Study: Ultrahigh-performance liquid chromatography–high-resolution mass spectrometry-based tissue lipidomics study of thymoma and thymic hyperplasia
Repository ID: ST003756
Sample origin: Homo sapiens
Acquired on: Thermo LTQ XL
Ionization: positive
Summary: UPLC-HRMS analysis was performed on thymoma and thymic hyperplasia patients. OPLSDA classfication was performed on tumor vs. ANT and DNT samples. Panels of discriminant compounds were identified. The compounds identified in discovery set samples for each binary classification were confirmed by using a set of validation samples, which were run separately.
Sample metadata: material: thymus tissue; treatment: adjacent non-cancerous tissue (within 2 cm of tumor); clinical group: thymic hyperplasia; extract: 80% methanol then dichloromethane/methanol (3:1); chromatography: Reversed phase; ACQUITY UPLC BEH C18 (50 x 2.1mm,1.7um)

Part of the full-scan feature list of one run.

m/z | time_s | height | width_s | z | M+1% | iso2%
383.335 | 557 | 4.4e3 | 31 | - | - | -
232.050 | 557 | 3.7e3 | 43 | - | - | -
284.331 | 557 | 2.9e3 | 11 | - | - | -
714.543 | 558 | 2.3e4 | 15 | 1 | 38 | -
384.335 | 558 | 1.6e4 | 7 | - | - | -
905.935 | 558 | 1.4e4 | 14 | - | - | -
787.643 | 558 | 7.5e3 | 24 | - | - | -
684.182 | 558 | 4.1e3 | 15 | - | - | -
385.362 | 558 | 3.9e3 | 24 | - | - | -
430.424 | 558 | 3.7e3 | 18 | - | - | -
429.392 | 559 | 1.1e4 | 10 | - | - | -
770.570 | 559 | 7.5e3 | 20 | 1 | 56 | -
786.647 | 559 | 5.6e3 | 9 | 1 | 48 | -
787.572 | 559 | 5.1e3 | 21 | - | - | -
686.226 | 559 | 3.2e3 | 4 | - | - | -
522.580 | 559 | 3.1e3 | 7 | - | - | -
712.233 | 560 | 1.1e4 | 12 | 1 | 47 | 48
200.150 | 560 | 7.3e3 | 8 | - | - | -
766.573 | 560 | 4.9e3 | 20 | - | - | -
834.598 | 560 | 4.4e3 | 20 | - | - | -
800.587 | 560 | 4.2e3 | 10 | - | - | -
146.117 | 560 | 3.3e3 | 20 | - | - | -
781.637 | 560 | 3.1e3 | 42 | - | - | -
635.547 | 560 | 3.0e3 | 9 | - | - | -
748.584 | 561 | 3.0e4 | 19 | 1 | 47 | -
198.278 | 561 | 1.2e4 | 20 | - | - | -
747.562 | 561 | 8.6e3 | 13 | - | - | -
815.624 | 561 | 7.5e3 | 17 | - | - | -
812.589 | 561 | 4.3e3 | 12 | - | - | -
966.150 | 561 | 3.9e3 | 15 | - | - | -
221.060 | 561 | 3.8e3 | 65 | - | - | -
907.942 | 561 | 3.5e3 | 9 | - | - | -
229.200 | 561 | 3.1e3 | 51 | - | - | -
618.338 | 561 | 2.9e3 | 15 | - | - | -
212.149 | 562 | 4.3e3 | 27 | - | - | -
138.091 | 562 | 4.1e3 | 17 | - | - | -
523.610 | 562 | 3.8e3 | 10 | - | - | -
745.613 | 563 | 9.5e3 | 16 | - | - | -
200.154 | 563 | 7.8e3 | 8 | - | - | -
790.558 | 564 | 1.6e4 | 37 | - | - | -
